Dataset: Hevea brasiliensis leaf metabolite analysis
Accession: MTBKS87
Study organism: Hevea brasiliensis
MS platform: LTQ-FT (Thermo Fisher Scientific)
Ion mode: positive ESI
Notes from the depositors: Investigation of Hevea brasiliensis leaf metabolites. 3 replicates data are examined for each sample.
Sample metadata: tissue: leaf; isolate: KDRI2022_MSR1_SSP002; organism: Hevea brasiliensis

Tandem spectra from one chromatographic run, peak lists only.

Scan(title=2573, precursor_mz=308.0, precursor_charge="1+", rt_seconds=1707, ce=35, mzs=[175.0, 180.1, 202.0, 208.1, 209.1, 244.1, 245.1, 265.9, 280.0], intensities=[93, 30, 283, 74, 88, 847, 127, 533, 999])

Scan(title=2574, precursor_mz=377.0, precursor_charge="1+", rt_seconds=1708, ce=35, mzs=[308.0, 309.0], intensities=[304, 999])

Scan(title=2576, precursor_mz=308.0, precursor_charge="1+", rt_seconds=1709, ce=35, mzs=[175.1, 180.1, 202.0, 208.1, 209.2, 244.1, 245.1, 265.9, 280.0], intensities=[82, 36, 297, 78, 95, 926, 128, 503, 999])

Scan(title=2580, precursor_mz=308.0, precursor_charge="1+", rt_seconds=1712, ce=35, mzs=[174.9, 180.1, 202.0, 208.1, 209.2, 244.0, 245.1, 265.9, 280.0], intensities=[92, 40, 274, 81, 85, 917, 121, 546, 999])

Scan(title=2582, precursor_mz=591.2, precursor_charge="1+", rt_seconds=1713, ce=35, mzs=[175.1, 219.1, 232.2, 337.2, 338.2, 351.2, 363.1, 365.2, 381.1, 399.2, 429.2, 543.3, 559.3, 560.2, 561.2, 573.1], intensities=[36, 31, 58, 92, 61, 354, 169, 130, 183, 61, 999, 85, 31, 209, 603, 48])

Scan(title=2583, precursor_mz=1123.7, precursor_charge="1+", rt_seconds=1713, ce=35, mzs=[994.6, 1037.6, 1065.6, 1066.7, 1095.6, 1105.7], intensities=[72, 43, 999, 37, 32, 258])

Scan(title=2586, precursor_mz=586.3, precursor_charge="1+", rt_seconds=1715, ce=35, mzs=[191.1, 389.1, 396.3, 406.8, 424.2, 475.3, 478.4, 492.9, 499.5, 509.4, 518.1, 524.6, 538.6, 540.1, 550.6, 555.4, 566.0, 567.2, 568.3, 571.8, 574.7, 577.1], intensities=[491, 287, 359, 337, 309, 417, 322, 573, 739, 784, 383, 357, 483, 900, 858, 289, 326, 999, 744, 399, 601, 669])

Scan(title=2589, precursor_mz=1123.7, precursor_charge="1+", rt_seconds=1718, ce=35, mzs=[994.6, 1037.6, 1065.6, 1066.6, 1095.6, 1105.7], intensities=[76, 43, 999, 40, 30, 239])

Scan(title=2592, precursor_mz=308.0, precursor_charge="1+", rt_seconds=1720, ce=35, mzs=[175.1, 180.2, 202.0, 208.1, 209.1, 238.0, 244.1, 245.1, 266.0, 280.0], intensities=[87, 32, 290, 75, 84, 36, 882, 121, 556, 999])

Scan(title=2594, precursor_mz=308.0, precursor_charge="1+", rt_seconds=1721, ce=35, mzs=[175.0, 180.1, 202.1, 208.1, 209.1, 244.0, 245.1, 265.9, 280.0], intensities=[89, 40, 296, 64, 101, 876, 122, 527, 999])

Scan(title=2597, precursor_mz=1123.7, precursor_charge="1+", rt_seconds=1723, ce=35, mzs=[994.6, 1037.6, 1065.6, 1066.7, 1095.7, 1105.7], intensities=[76, 36, 999, 45, 38, 246])

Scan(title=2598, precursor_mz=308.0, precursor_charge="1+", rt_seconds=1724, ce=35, mzs=[175.0, 180.1, 202.0, 208.1, 209.1, 244.0, 245.1, 266.0, 280.0], intensities=[91, 32, 276, 70, 88, 877, 114, 529, 999])

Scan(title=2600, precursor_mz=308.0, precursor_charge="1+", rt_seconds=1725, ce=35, mzs=[175.1, 180.1, 202.0, 208.1, 209.1, 238.0, 244.1, 245.1, 266.0, 280.0], intensities=[80, 35, 289, 75, 98, 32, 884, 126, 531, 999])

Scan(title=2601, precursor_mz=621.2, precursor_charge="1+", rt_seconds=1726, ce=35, mzs=[205.2, 367.1, 368.0, 381.1, 393.1, 395.2, 411.2, 429.2, 459.2, 590.2, 591.2], intensities=[40, 53, 31, 256, 100, 141, 97, 68, 999, 85, 278])

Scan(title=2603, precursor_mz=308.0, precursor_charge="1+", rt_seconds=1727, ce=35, mzs=[175.0, 202.0, 208.0, 209.1, 244.0, 245.1, 265.9, 280.0], intensities=[87, 279, 71, 94, 852, 129, 535, 999])

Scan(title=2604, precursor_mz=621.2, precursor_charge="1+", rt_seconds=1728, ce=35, mzs=[205.1, 367.2, 381.1, 393.1, 395.1, 411.3, 429.2, 459.2, 589.5, 590.2, 591.2], intensities=[47, 53, 243, 102, 124, 92, 72, 999, 31, 55, 252])

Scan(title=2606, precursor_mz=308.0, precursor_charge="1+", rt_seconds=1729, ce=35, mzs=[175.0, 202.1, 208.1, 209.1, 238.1, 244.1, 245.1, 265.9, 280.0], intensities=[86, 291, 80, 94, 33, 897, 128, 545, 999])

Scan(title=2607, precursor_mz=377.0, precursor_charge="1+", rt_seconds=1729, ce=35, mzs=[308.0, 309.0], intensities=[320, 999])

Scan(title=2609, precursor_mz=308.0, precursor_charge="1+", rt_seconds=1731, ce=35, mzs=[175.1, 180.0, 201.9, 208.1, 209.1, 238.0, 244.1, 245.1, 266.0, 280.1], intensities=[81, 38, 268, 74, 89, 32, 881, 120, 498, 999])

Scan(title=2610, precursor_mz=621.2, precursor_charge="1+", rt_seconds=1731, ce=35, mzs=[205.2, 367.1, 368.1, 381.3, 393.2, 395.2, 411.1, 429.1, 459.2, 590.2, 591.2], intensities=[42, 67, 36, 274, 96, 141, 106, 69, 999, 79, 282])

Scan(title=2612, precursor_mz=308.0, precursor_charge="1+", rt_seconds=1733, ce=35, mzs=[175.0, 180.0, 202.0, 208.1, 209.1, 244.0, 245.1, 266.0, 280.1], intensities=[81, 32, 297, 77, 100, 925, 123, 537, 999])

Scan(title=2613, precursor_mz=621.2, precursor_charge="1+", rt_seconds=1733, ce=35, mzs=[205.0, 232.1, 367.1, 368.2, 381.1, 393.1, 395.2, 411.1, 429.2, 459.2, 590.2, 591.2], intensities=[42, 32, 49, 35, 256, 99, 130, 107, 61, 999, 72, 290])

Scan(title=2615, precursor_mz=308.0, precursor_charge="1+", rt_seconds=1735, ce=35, mzs=[175.0, 180.1, 202.0, 208.1, 209.1, 238.0, 244.1, 245.1, 266.0, 280.0], intensities=[90, 39, 318, 70, 94, 35, 876, 129, 541, 999])

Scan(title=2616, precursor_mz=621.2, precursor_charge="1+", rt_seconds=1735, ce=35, mzs=[205.1, 367.2, 381.1, 393.2, 395.1, 411.2, 429.2, 459.2, 590.1, 591.2], intensities=[36, 58, 266, 101, 128, 106, 59, 999, 68, 293])

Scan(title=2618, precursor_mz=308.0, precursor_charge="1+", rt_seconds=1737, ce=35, mzs=[175.0, 180.1, 202.1, 208.1, 209.1, 238.0, 244.0, 245.1, 266.0, 280.0], intensities=[81, 40, 277, 72, 92, 33, 920, 139, 534, 999])

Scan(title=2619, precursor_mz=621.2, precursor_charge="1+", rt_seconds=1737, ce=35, mzs=[205.1, 367.1, 368.1, 381.1, 393.3, 395.2, 411.2, 429.2, 459.1, 590.1, 591.2], intensities=[45, 41, 41, 249, 96, 130, 81, 58, 999, 61, 293])

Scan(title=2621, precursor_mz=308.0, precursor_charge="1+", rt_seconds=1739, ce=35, mzs=[175.1, 180.1, 202.0, 208.1, 209.1, 238.0, 244.0, 245.1, 266.0, 280.0], intensities=[85, 33, 292, 75, 94, 37, 911, 117, 543, 999])

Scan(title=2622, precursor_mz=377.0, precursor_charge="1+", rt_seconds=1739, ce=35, mzs=[308.0, 309.0], intensities=[299, 999])

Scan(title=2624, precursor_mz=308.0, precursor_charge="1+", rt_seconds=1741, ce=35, mzs=[175.1, 180.0, 202.0, 208.1, 209.1, 244.1, 245.1, 265.9, 280.0], intensities=[85, 34, 288, 73, 89, 921, 126, 542, 999])

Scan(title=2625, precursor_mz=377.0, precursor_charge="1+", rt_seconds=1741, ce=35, mzs=[308.0, 309.0], intensities=[327, 999])

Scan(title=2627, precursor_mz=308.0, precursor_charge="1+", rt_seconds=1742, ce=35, mzs=[175.1, 180.2, 202.0, 208.1, 209.2, 238.0, 244.1, 245.1, 266.0, 280.0], intensities=[87, 36, 292, 80, 95, 34, 861, 127, 540, 999])

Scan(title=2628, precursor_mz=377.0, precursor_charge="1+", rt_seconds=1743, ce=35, mzs=[308.0, 309.0], intensities=[325, 999])

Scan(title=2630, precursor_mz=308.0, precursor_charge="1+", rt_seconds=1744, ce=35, mzs=[175.0, 180.1, 202.1, 208.1, 209.2, 238.0, 244.1, 245.1, 265.9, 280.0], intensities=[76, 33, 290, 76, 100, 36, 893, 140, 551, 999])

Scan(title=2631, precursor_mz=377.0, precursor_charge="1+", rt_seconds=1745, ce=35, mzs=[308.0, 308.9], intensities=[315, 999])

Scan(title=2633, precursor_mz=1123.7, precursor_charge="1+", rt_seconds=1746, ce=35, mzs=[994.6, 1037.6, 1065.6, 1066.6, 1095.6, 1105.7], intensities=[70, 41, 999, 30, 37, 244])

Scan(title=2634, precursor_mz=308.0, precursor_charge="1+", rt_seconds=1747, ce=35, mzs=[175.0, 180.0, 202.0, 208.1, 209.2, 244.1, 245.2, 266.0, 280.0], intensities=[90, 38, 285, 79, 95, 917, 138, 518, 999])

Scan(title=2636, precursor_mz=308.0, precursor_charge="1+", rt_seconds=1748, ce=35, mzs=[175.1, 180.0, 202.1, 208.1, 209.2, 238.1, 244.1, 245.1, 265.9, 280.0], intensities=[91, 31, 298, 80, 87, 32, 868, 117, 519, 999])

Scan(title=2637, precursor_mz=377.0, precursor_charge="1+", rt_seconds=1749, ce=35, mzs=[308.0, 309.0], intensities=[309, 999])

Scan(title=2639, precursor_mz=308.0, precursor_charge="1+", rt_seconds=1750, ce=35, mzs=[175.0, 180.1, 202.1, 208.1, 209.1, 244.0, 245.1, 266.0, 280.0], intensities=[88, 35, 291, 76, 93, 878, 124, 512, 999])

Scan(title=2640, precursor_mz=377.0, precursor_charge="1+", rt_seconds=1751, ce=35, mzs=[308.0, 309.0], intensities=[310, 999])

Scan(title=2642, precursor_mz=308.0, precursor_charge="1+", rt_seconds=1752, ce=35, mzs=[175.1, 202.0, 208.1, 209.2, 244.1, 245.1, 266.0, 280.0], intensities=[86, 287, 70, 99, 930, 123, 534, 999])

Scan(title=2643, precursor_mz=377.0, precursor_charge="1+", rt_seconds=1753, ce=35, mzs=[308.0, 309.0], intensities=[299, 999])

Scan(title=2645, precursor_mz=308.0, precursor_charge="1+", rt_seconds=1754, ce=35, mzs=[175.0, 180.1, 202.0, 208.1, 209.1, 238.0, 244.0, 245.1, 265.9, 280.0], intensities=[95, 40, 294, 76, 87, 31, 912, 120, 547, 999])

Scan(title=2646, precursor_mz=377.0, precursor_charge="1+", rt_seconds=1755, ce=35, mzs=[308.0, 309.0], intensities=[315, 999])

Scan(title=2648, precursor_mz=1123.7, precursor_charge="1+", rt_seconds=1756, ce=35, mzs=[994.6, 1037.7, 1065.6, 1066.6, 1095.6, 1105.7], intensities=[73, 39, 999, 39, 31, 243])

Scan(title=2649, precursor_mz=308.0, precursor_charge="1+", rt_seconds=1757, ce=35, mzs=[175.1, 202.0, 208.0, 209.0, 244.0, 245.1, 266.0, 280.0], intensities=[81, 291, 71, 95, 893, 115, 539, 999])

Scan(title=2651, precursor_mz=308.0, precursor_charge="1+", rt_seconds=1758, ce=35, mzs=[175.1, 180.0, 202.0, 208.1, 209.1, 244.0, 245.0, 266.0, 280.1], intensities=[79, 35, 309, 67, 83, 883, 101, 500, 999])

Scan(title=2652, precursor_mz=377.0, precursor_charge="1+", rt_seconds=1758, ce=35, mzs=[308.0, 309.0], intensities=[318, 999])

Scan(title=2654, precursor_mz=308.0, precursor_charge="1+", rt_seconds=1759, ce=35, mzs=[175.0, 180.1, 202.0, 208.1, 209.2, 244.0, 245.0, 266.0, 280.1], intensities=[94, 33, 290, 74, 84, 933, 123, 539, 999])

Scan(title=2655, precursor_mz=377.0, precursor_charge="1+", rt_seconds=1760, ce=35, mzs=[308.0, 309.0], intensities=[295, 999])

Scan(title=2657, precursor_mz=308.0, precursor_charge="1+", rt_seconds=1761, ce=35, mzs=[175.1, 180.2, 202.0, 208.1, 209.1, 238.0, 244.1, 245.1, 265.9, 280.0], intensities=[87, 35, 296, 75, 96, 37, 921, 128, 515, 999])

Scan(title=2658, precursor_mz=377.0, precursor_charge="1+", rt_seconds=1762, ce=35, mzs=[308.0, 309.0], intensities=[315, 999])

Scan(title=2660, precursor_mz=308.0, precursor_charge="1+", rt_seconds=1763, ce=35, mzs=[175.0, 180.2, 202.0, 208.1, 209.1, 244.0, 245.0, 265.9, 280.0], intensities=[79, 31, 283, 74, 89, 869, 118, 535, 999])

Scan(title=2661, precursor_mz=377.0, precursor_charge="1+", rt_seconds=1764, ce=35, mzs=[308.0, 309.0], intensities=[309, 999])

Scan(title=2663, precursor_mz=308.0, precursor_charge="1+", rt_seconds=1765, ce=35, mzs=[175.0, 202.0, 208.1, 209.1, 238.0, 244.1, 245.2, 265.9, 280.0], intensities=[90, 293, 75, 85, 31, 899, 121, 531, 999])

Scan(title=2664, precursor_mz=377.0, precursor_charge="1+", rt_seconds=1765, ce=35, mzs=[308.0, 309.0], intensities=[302, 999])

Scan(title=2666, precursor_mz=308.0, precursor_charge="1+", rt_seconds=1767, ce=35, mzs=[175.0, 180.0, 202.0, 208.1, 209.2, 244.1, 245.1, 265.9, 280.0], intensities=[86, 40, 268, 74, 95, 852, 124, 548, 999])

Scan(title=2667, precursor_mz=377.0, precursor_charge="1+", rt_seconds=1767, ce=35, mzs=[308.0, 309.1], intensities=[316, 999])

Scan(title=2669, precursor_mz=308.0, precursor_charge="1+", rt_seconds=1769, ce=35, mzs=[175.0, 180.1, 202.1, 208.1, 209.1, 244.1, 245.1, 265.9, 280.0], intensities=[85, 33, 286, 79, 92, 899, 137, 545, 999])

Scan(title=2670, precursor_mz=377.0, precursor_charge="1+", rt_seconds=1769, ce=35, mzs=[308.0, 309.0], intensities=[295, 999])
